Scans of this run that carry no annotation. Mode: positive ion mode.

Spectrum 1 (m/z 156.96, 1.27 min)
90.48:22 97.99:51 98.99:19 99.49:17 107.00:60 108.49:22 113.96:17 115.97:16 116.01:100 116.98:17 125.01:36 137.00:40 146.01:69 146.51:16

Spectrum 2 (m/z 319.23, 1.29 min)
134.98:9 162.95:7 162.97:100 164.97:22 180.98:38 183.99:7 187.28:7 199.00:13 240.99:76 242.99:10 243.07:9 295.90:7 319.10:8 319.22:12

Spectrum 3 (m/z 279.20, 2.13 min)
69.27:9 134.94:8 146.99:8 219.10:8 219.25:9 221.99:8 225.01:8 242.92:8 262.90:8 273.93:9 277.18:8 278.91:10 279.15:13 279.19:100

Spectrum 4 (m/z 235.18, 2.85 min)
48.25:9 95.13:10 157.05:11 158.06:9 166.08:8 166.98:8 187.04:11 193.09:8 206.96:9 218.98:10 219.93:9 222.00:8 235.14:9 235.18:100

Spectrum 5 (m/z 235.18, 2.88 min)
69.87:7 101.01:8 139.03:8 179.06:7 182.94:8 191.61:10 191.94:16 192.96:7 197.58:8 197.98:7 199.87:8 205.61:8 233.16:11 235.18:100

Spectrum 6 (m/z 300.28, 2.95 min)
140.14:15 164.07:8 180.98:5 190.09:5 208.09:9 217.57:5 222.12:5 254.14:7 257.25:11 262.25:6 266.41:5 272.94:5 300.18:24 300.28:100

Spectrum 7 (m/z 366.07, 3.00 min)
121.00:5 142.06:4 143.06:5 231.13:4 245.89:4 262.50:6 286.11:5 289.14:5 300.88:7 309.53:4 348.07:6 361.90:5 366.07:100 366.18:9

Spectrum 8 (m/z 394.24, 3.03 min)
131.09:4 163.41:4 175.46:4 194.09:4 277.06:4 333.01:4 344.20:7 358.22:23 359.22:9 376.23:100 377.23:29 378.23:5 394.11:8 394.24:55

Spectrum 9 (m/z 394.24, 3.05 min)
224.09:7 274.17:6 300.89:6 331.19:6 344.21:6 345.89:6 358.22:15 359.22:6 367.57:6 376.23:96 377.23:23 378.23:23 394.09:6 394.24:100

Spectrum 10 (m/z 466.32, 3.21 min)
185.13:5 209.13:5 213.16:5 337.25:19 338.25:7 412.28:100 413.29:41 414.29:5 430.30:75 431.30:21 432.30:5 448.30:24 449.31:9 466.32:11

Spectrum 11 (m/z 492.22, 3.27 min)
124.09:4 125.06:4 177.12:4 252.08:5 263.13:4 288.92:4 312.93:5 372.36:4 412.25:7 412.89:4 445.10:4 489.30:12 490.30:6 492.21:100

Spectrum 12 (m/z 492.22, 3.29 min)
165.05:3 199.62:3 214.08:3 238.19:3 256.72:3 275.18:3 288.92:4 307.03:3 352.93:3 385.98:3 406.04:3 409.72:3 489.30:7 492.21:100

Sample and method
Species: Cyanobacteria
MS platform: maXis
Preparation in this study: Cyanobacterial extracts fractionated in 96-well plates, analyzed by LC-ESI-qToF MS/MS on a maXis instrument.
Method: LC-ESI-qToF MS/MS, maXis
Project: Cyanobacteria
